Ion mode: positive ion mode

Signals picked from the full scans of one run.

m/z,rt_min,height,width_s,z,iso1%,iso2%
533.478,15.86,1.2e2,3,-,-,-
599.505,15.86,1.1e2,12,-,-,-
631.579,15.86,9.7e1,19,-,-,-
613.511,15.86,9.2e1,6,-,-,-
499.495,15.86,8.1e1,31,-,-,-
223.985,15.86,7.2e1,6,-,-,-
500.504,15.86,6.1e1,10,-,-,-
661.485,15.86,3.9e1,5,-,-,-
612.522,15.86,1.4e2,5,-,-,-
462.394,15.86,9.7e1,15,-,-,-
366.316,15.86,8.7e1,17,-,-,-
638.641,15.86,8.1e1,4,-,-,-
623.613,15.86,8.1e1,17,-,-,-
352.298,15.86,4.7e1,5,-,-,-
704.531,15.86,4.6e1,5,-,-,-
402.284,15.86,4.1e1,4,-,-,-
702.532,15.87,1.2e2,4,-,-,-
664.643,15.87,1.1e2,14,-,-,-
475.387,15.87,8.3e1,10,-,-,-
513.513,15.87,7.9e1,5,-,-,-
663.630,15.87,7.6e1,10,-,-,-
690.663,15.87,7.2e1,9,-,-,-
460.376,15.87,6.0e1,4,-,-,-
582.459,15.87,6.0e1,4,-,-,-
584.586,15.87,5.1e1,3,-,-,-
336.285,15.87,4.7e1,5,-,-,-
670.599,15.88,1.0e2,5,-,-,-
672.618,15.88,9.0e1,3,-,-,-
451.388,15.88,8.3e1,11,-,-,-
513.405,15.88,7.9e1,9,-,-,-
673.632,15.88,5.6e1,7,-,-,-
611.502,15.88,5.2e1,9,-,-,-
760.546,15.88,4.3e1,4,-,-,-
527.524,15.89,1.0e2,32,-,-,-
626.554,15.89,1.0e2,3,-,-,-
654.585,15.89,8.7e1,10,-,-,-
652.650,15.89,7.7e1,4,-,-,-
696.610,15.89,6.6e1,9,-,-,-
500.410,15.89,5.8e1,3,-,-,-
489.323,15.89,4.8e1,4,-,-,-
701.642,15.89,3.8e1,4,-,-,-
684.601,15.90,8.9e1,5,-,-,-
456.436,15.90,8.6e1,4,-,-,-
553.388,15.90,7.0e1,3,-,-,-
639.645,15.90,5.0e1,4,-,-,-
679.661,15.90,4.0e1,4,-,-,-
396.328,15.91,1.2e2,7,-,-,-
541.539,15.91,1.1e2,30,-,-,-
640.569,15.91,1.1e2,7,-,-,-
487.372,15.91,1.0e2,18,-,-,-
746.548,15.91,7.6e1,13,-,-,-
380.320,15.91,7.6e1,24,-,-,-
433.345,15.91,7.5e1,18,-,-,-
688.651,15.91,7.3e1,4,-,-,-
651.642,15.91,6.7e1,6,-,-,-
145.960,15.91,4.4e1,3,-,-,-
621.590,15.91,1.1e2,31,-,-,-
557.450,15.91,1.1e2,5,-,-,-
587.508,15.91,1.0e2,6,-,-,-
503.419,15.91,1.0e2,13,-,-,-
447.350,15.91,9.4e1,5,-,-,-
540.427,15.91,7.4e1,18,-,-,-
455.344,15.91,6.1e1,6,-,-,-
460.369,15.91,6.1e1,3,-,-,-
419.325,15.91,6.0e1,4,-,-,-
455.425,15.91,5.9e1,5,-,-,-
667.573,15.91,5.3e1,5,-,-,-
313.241,15.91,4.8e1,4,-,-,-
1118.371,15.91,4.5e1,3,-,-,-
378.308,15.91,4.1e1,7,-,-,-
628.555,15.92,1.4e2,8,-,-,-
674.627,15.92,1.1e2,9,-,-,-
477.405,15.92,1.0e2,6,-,-,-
411.349,15.92,7.8e1,4,-,-,-
146.983,15.92,6.6e1,13,-,-,-
610.600,15.93,1.4e2,9,-,-,-
533.470,15.93,1.4e2,11,-,-,-
642.562,15.93,1.3e2,6,-,-,-
465.400,15.93,1.1e2,17,-,-,-
631.569,15.93,9.1e1,4,-,-,-
700.523,15.93,7.1e1,10,-,-,-
542.548,15.93,6.8e1,5,-,-,-
407.330,15.93,5.5e1,16,-,-,-
639.534,15.93,4.9e1,8,-,-,-
141.959,15.93,4.8e1,9,-,-,-
740.678,15.93,4.1e1,4,-,-,-
444.343,15.93,4.1e1,6,-,-,-
472.378,15.93,4.0e1,5,-,-,-
685.620,15.93,3.9e1,3,-,-,-
619.574,15.94,1.2e2,8,-,-,-
702.526,15.94,1.2e2,20,-,-,-
601.529,15.94,1.1e2,7,-,-,-
609.591,15.94,1.1e2,23,-,-,-
437.367,15.94,1.0e2,3,-,-,-
676.647,15.94,9.4e1,17,-,-,-
555.561,15.94,8.1e1,5,-,-,-
473.358,15.94,7.3e1,2,-,-,-
383.315,15.94,4.8e1,11,-,-,-
505.440,15.95,1.2e2,63,-,-,-
626.544,15.95,9.0e1,7,-,-,-
182.963,15.95,8.9e1,6,-,-,-
513.510,15.95,7.9e1,35,-,-,-
514.519,15.95,7.5e1,23,-,-,-
394.341,15.95,7.4e1,14,-,-,-
682.606,15.95,7.2e1,6,-,-,-
457.341,15.95,6.4e1,7,-,-,-
419.319,15.95,5.2e1,2,-,-,-
744.553,15.95,4.7e1,4,-,-,-
384.350,15.95,3.9e1,6,-,-,-
441.357,15.96,1.1e2,8,-,-,-
663.647,15.96,7.9e1,8,-,-,-
421.344,15.96,7.7e1,12,-,-,-
666.667,15.96,6.6e1,5,-,-,-
700.651,15.96,6.1e1,11,-,-,-
665.652,15.96,5.5e1,5,-,-,-
472.479,15.96,4.7e1,6,-,-,-
624.621,15.97,1.3e2,8,-,-,-
481.445,15.97,1.0e2,5,-,-,-
512.392,15.97,9.8e1,5,-,-,-
488.396,15.97,9.0e1,4,-,-,-
411.352,15.97,8.4e1,42,-,-,-
652.653,15.97,8.3e1,7,-,-,-
661.614,15.97,7.4e1,7,-,-,-
460.378,15.97,7.2e1,3,-,-,-
686.636,15.97,7.2e1,4,-,-,-
542.543,15.97,6.8e1,3,-,-,-
499.383,15.97,6.3e1,4,-,-,-
554.433,15.97,6.1e1,5,-,-,-
472.368,15.97,5.2e1,21,-,-,-
751.492,15.97,5.0e1,6,-,-,-
432.349,15.97,4.2e1,6,-,-,-
410.348,15.97,1.4e2,82,-,-,-
595.568,15.97,1.2e2,4,-,-,-
479.424,15.97,1.1e2,28,-,-,-
674.637,15.97,1.1e2,8,-,-,-
453.402,15.97,1.0e2,6,-,-,-
635.609,15.97,9.6e1,15,-,-,-
629.561,15.97,9.5e1,3,-,-,-
671.578,15.97,7.4e1,3,-,-,-
486.486,15.97,6.0e1,8,-,-,-
704.681,15.97,5.4e1,5,-,-,-
458.357,15.97,5.3e1,16,-,-,-
420.349,15.97,4.8e1,5,-,-,-
693.673,15.97,3.8e1,7,-,-,-
463.382,15.98,1.1e2,9,-,-,-
425.359,15.98,9.4e1,8,-,-,-
446.353,15.98,6.8e1,7,-,-,-
434.363,15.98,6.3e1,12,-,-,-
639.632,15.98,5.0e1,2,-,-,-
349.290,15.98,4.5e1,5,-,-,-
481.330,15.98,3.8e1,6,-,-,-
245.878,15.98,3.6e1,9,-,-,-
526.417,15.99,1.5e2,9,-,-,-
581.564,15.99,1.4e2,47,-,-,-
487.364,15.99,1.0e2,4,-,-,-
469.439,15.99,7.8e1,3,-,-,-
377.300,15.99,7.3e1,7,-,-,-
352.308,15.99,4.9e1,4,-,-,-
691.668,15.99,4.7e1,5,-,-,-
468.436,16.00,1.4e2,5,-,-,-
527.420,16.00,1.0e2,13,-,-,-
435.358,16.00,9.3e1,43,-,-,-
675.634,16.00,7.3e1,7,-,-,-
474.383,16.00,6.4e1,3,-,-,-
442.430,16.00,6.1e1,6,-,-,-
407.334,16.00,5.4e1,26,-,-,-
392.301,16.00,4.3e1,6,-,-,-
341.279,16.00,4.3e1,6,-,-,-
408.920,16.00,4.1e1,6,-,-,-
406.337,16.00,3.9e1,9,-,-,-
684.191,16.00,3.5e1,6,-,-,-
485.373,16.01,1.2e2,20,-,-,-
439.379,16.01,8.0e1,6,-,-,-
394.334,16.01,6.9e1,12,-,-,-
514.428,16.01,6.9e1,5,-,-,-
500.405,16.01,6.3e1,3,-,-,-
397.332,16.01,6.1e1,7,-,-,-
598.613,16.01,4.6e1,5,-,-,-
145.956,16.01,4.6e1,6,-,-,-
720.711,16.01,3.5e1,5,-,-,-
542.432,16.02,1.4e2,19,-,-,-
468.443,16.02,1.3e2,5,-,-,-
497.477,16.02,1.1e2,5,-,-,-
702.516,16.02,1.1e2,5,-,-,-
676.651,16.02,9.6e1,10,-,-,-
503.420,16.02,9.5e1,4,-,-,-
467.422,16.02,9.3e1,5,-,-,-
473.360,16.02,9.0e1,15,-,-,-
391.282,16.02,8.7e1,37,-,-,-
186.980,16.02,8.0e1,21,-,-,-
363.274,16.02,7.3e1,6,-,-,-
377.296,16.02,7.0e1,4,-,-,-
659.503,16.02,6.9e1,3,-,-,-
584.596,16.02,5.7e1,3,-,-,-
381.316,16.02,4.7e1,7,-,-,-
730.696,16.02,4.5e1,16,-,-,-
471.461,16.02,4.0e1,5,-,-,-
495.458,16.02,1.2e2,6,-,-,-
463.391,16.02,1.1e2,12,-,-,-
617.560,16.02,1.1e2,13,-,-,-
644.471,16.02,5.2e1,4,-,-,-
389.278,16.02,5.1e1,10,-,-,-
681.420,16.02,4.1e1,7,-,-,-
543.435,16.03,1.0e2,9,-,-,-
474.391,16.03,6.6e1,4,-,-,-
313.236,16.03,6.2e1,6,-,-,-
677.640,16.03,6.0e1,7,-,-,-
570.585,16.03,5.4e1,15,-,-,-
704.511,16.03,4.8e1,4,-,-,-
791.576,16.03,3.6e1,4,-,-,-
495.452,16.04,1.3e2,17,-,-,-
672.620,16.04,1.1e2,22,-,-,-
366.310,16.04,8.9e1,10,-,-,-
422.359,16.04,8.5e1,13,-,-,-
654.576,16.04,8.2e1,3,1,67,-
456.443,16.04,7.3e1,11,-,-,-
439.392,16.04,6.6e1,5,-,-,-
619.439,16.04,5.7e1,3,-,-,-
760.560,16.04,4.3e1,9,-,-,-
633.589,16.05,1.1e2,11,-,-,-
626.553,16.05,1.1e2,4,-,-,-
488.404,16.05,8.5e1,11,-,-,-
514.421,16.05,7.6e1,6,-,-,-
717.549,16.05,5.7e1,5,-,-,-
751.499,16.05,4.4e1,7,-,-,-
102.093,16.05,4.1e1,5,-,-,-
438.380,16.06,1.5e2,40,-,-,-
619.579,16.06,1.3e2,29,-,-,-
449.371,16.06,9.7e1,36,-,-,-
475.384,16.06,8.8e1,9,-,-,-
652.645,16.06,8.5e1,5,-,-,-
617.451,16.06,6.0e1,7,-,-,-
596.482,16.06,5.9e1,5,-,-,-
149.025,16.06,5.4e1,64,-,-,-
790.577,16.06,5.4e1,3,-,-,-
426.391,16.07,1.2e2,11,-,-,-
631.577,16.07,9.8e1,12,-,-,-
513.405,16.07,9.1e1,11,-,-,-
746.546,16.07,9.0e1,24,-,-,-
623.606,16.07,8.5e1,5,-,-,-
515.416,16.07,8.4e1,13,-,-,-
583.585,16.07,7.8e1,36,-,-,-
542.552,16.07,7.2e1,19,-,-,-
458.353,16.07,4.4e1,5,-,-,-
471.467,16.07,4.1e1,9,-,-,-
572.500,16.08,1.5e2,7,-,-,-
685.503,16.08,1.1e2,4,-,-,-
455.390,16.08,1.1e2,3,-,-,-
613.516,16.08,9.9e1,4,-,-,-
448.377,16.08,8.3e1,31,-,-,-
624.523,16.08,5.7e1,5,-,-,-
625.494,16.08,4.8e1,6,-,-,-
561.501,16.08,1.4e2,8,-,-,-
662.633,16.08,1.3e2,50,1,55,-
603.548,16.08,1.3e2,15,-,-,-
610.611,16.08,1.1e2,5,-,-,-
487.370,16.08,1.1e2,8,-,-,-
357.261,16.08,9.7e1,6,-,-,-
451.391,16.08,8.8e1,6,-,-,-
437.372,16.08,8.7e1,5,-,-,-
703.526,16.08,7.0e1,4,-,-,-
643.575,16.08,6.8e1,10,-,-,-
726.621,16.08,6.6e1,4,-,-,-
243.886,16.08,6.0e1,6,-,-,-
354.282,16.08,5.3e1,4,-,-,-
598.511,16.09,1.2e2,6,-,-,-
555.555,16.09,1.2e2,30,-,-,-
674.633,16.09,1.1e2,8,-,-,-
658.610,16.09,1.0e2,21,-,-,-
459.347,16.09,9.0e1,5,-,-,-
443.333,16.09,8.7e1,3,-,-,-
700.539,16.09,7.3e1,8,-,-,-
408.355,16.09,7.2e1,14,-,-,-
639.634,16.09,6.3e1,10,-,-,-
365.282,16.09,6.0e1,15,-,-,-
708.641,16.09,5.9e1,3,-,-,-
419.326,16.09,5.7e1,11,-,-,-
349.281,16.09,5.4e1,3,-,-,-
704.493,16.09,5.1e1,3,-,-,-
336.289,16.09,5.1e1,12,-,-,-
656.561,16.10,1.5e2,6,-,-,-
585.493,16.10,1.0e2,6,-,-,-
686.515,16.10,9.7e1,16,-,-,-
625.626,16.10,6.4e1,11,-,-,-
409.343,16.10,5.7e1,7,-,-,-
410.351,16.11,1.4e2,7,-,-,-
607.573,16.11,1.4e2,25,-,-,-
595.581,16.11,1.2e2,18,-,-,-
448.373,16.11,7.8e1,19,-,-,-
704.679,16.11,7.6e1,11,-,-,-
456.434,16.11,7.2e1,4,-,-,-
474.382,16.11,6.9e1,3,-,-,-
686.633,16.11,6.8e1,5,1,64,-
644.472,16.11,6.6e1,10,-,-,-
223.987,16.11,6.4e1,7,-,-,-
651.633,16.11,6.3e1,4,-,-,-
555.441,16.11,5.9e1,7,-,-,-
569.459,16.11,5.8e1,5,-,-,-
367.300,16.11,5.7e1,5,-,-,-
517.357,16.11,3.8e1,4,-,-,-
558.487,16.12,1.4e2,27,-,-,-
660.621,16.12,1.3e2,39,1,55,-
628.560,16.12,1.3e2,10,-,-,-
569.568,16.12,1.0e2,37,-,-,-
543.434,16.12,1.0e2,4,-,-,-
514.435,16.12,7.6e1,4,-,-,-
611.613,16.12,7.3e1,11,-,-,-
645.591,16.12,6.7e1,3,-,-,-
427.379,16.12,5.8e1,6,-,-,-
729.571,16.12,4.7e1,4,-,-,-
678.238,16.12,3.8e1,15,-,-,-
491.420,16.13,1.3e2,16,-,-,-
462.386,16.13,8.2e1,10,-,-,-
688.654,16.13,8.1e1,12,-,-,-
421.342,16.13,7.7e1,16,-,-,-
692.683,16.13,7.1e1,3,-,-,-
541.426,16.13,6.3e1,3,-,-,-
471.356,16.13,6.3e1,26,-,-,-
583.477,16.13,5.4e1,4,-,-,-
486.492,16.13,5.1e1,8,-,-,-
442.430,16.13,4.5e1,3,-,-,-
424.366,16.13,1.3e2,5,-,-,-
545.454,16.13,1.2e2,8,-,-,-
519.446,16.13,1.2e2,7,-,-,-
573.399,16.13,1.1e2,7,-,-,-
582.470,16.13,5.9e1,5,-,-,-
413.270,16.13,3.7e1,4,-,-,-
644.592,16.14,1.4e2,31,-,-,-
512.400,16.14,1.3e2,25,-,-,-
670.584,16.14,1.1e2,6,-,-,-
654.578,16.14,1.0e2,4,-,-,-
476.411,16.14,9.1e1,11,-,-,-
629.561,16.14,9.0e1,9,-,-,-
484.485,16.14,8.6e1,5,-,-,-
441.341,16.14,8.0e1,5,-,-,-
712.633,16.14,6.8e1,3,-,-,-
710.627,16.14,6.2e1,5,-,-,-
409.349,16.14,6.0e1,9,-,-,-
653.543,16.14,5.5e1,7,-,-,-
243.883,16.14,5.3e1,7,-,-,-
420.348,16.14,4.7e1,9,-,-,-
617.567,16.15,1.2e2,6,-,-,-
357.256,16.15,1.2e2,36,-,-,-
609.602,16.15,9.4e1,6,-,-,-
527.420,16.15,9.4e1,17,-,-,-
465.329,16.15,7.3e1,4,-,-,-
140.998,16.15,6.4e1,16,-,-,-
675.620,16.15,6.2e1,7,-,-,-
718.556,16.15,5.8e1,4,-,-,-
251.185,16.15,3.6e1,5,-,-,-
384.345,16.15,3.5e1,6,-,-,-
589.534,16.16,1.4e2,10,-,-,-
556.437,16.16,1.3e2,5,-,-,-
601.516,16.16,1.3e2,8,-,-,-
726.613,16.16,8.0e1,5,-,-,-
443.330,16.16,7.8e1,7,-,-,-
338.336,16.16,6.9e1,17,-,-,-
337.324,16.16,6.8e1,6,-,-,-
623.510,16.16,4.1e1,5,-,-,-
932.616,16.16,3.9e1,7,-,-,-
410.345,16.17,1.4e2,27,-,-,-
607.584,16.17,1.3e2,4,-,-,-
571.458,16.17,1.2e2,4,-,-,-
464.406,16.17,1.2e2,35,-,-,-
626.545,16.17,1.1e2,3,-,-,-
676.642,16.17,1.1e2,6,-,-,-
621.587,16.17,1.1e2,6,-,-,-
489.402,16.17,9.6e1,10,-,-,-
657.566,16.17,8.6e1,4,-,-,-
741.619,16.17,4.4e1,4,-,-,-
716.553,16.18,1.4e2,7,1,64,-
519.453,16.18,1.2e2,13,-,-,-
685.514,16.18,1.2e2,5,-,-,-
559.479,16.18,1.2e2,11,-,-,-
421.347,16.18,8.0e1,6,-,-,-
660.480,16.18,7.5e1,5,-,-,-
486.394,16.18,6.0e1,4,-,-,-
610.501,16.18,5.4e1,4,-,-,-
706.707,16.18,5.2e1,5,-,-,-
223.990,16.18,4.8e1,11,-,-,-
392.300,16.18,4.7e1,4,-,-,-
744.564,16.18,4.7e1,7,-,-,-
624.625,16.19,1.2e2,25,-,-,-
487.377,16.19,1.1e2,3,-,-,-
635.603,16.19,9.6e1,6,-,-,-
461.368,16.19,8.5e1,11,-,-,-
422.363,16.19,7.8e1,11,-,-,-
355.293,16.19,6.3e1,36,-,-,-
457.338,16.19,5.8e1,8,-,-,-
103.958,16.19,5.8e1,37,-,-,-
368.304,16.19,5.5e1,23,-,-,-
701.649,16.19,4.9e1,4,-,-,-
589.526,16.19,1.3e2,4,-,-,-
507.450,16.19,1.2e2,10,-,-,-
477.405,16.19,9.9e1,9,-,-,-
443.328,16.19,8.9e1,33,-,-,-
474.391,16.19,8.0e1,4,-,-,-
703.528,16.19,7.7e1,5,-,-,-
575.424,16.19,7.5e1,4,-,-,-
446.340,16.19,7.4e1,4,-,-,-
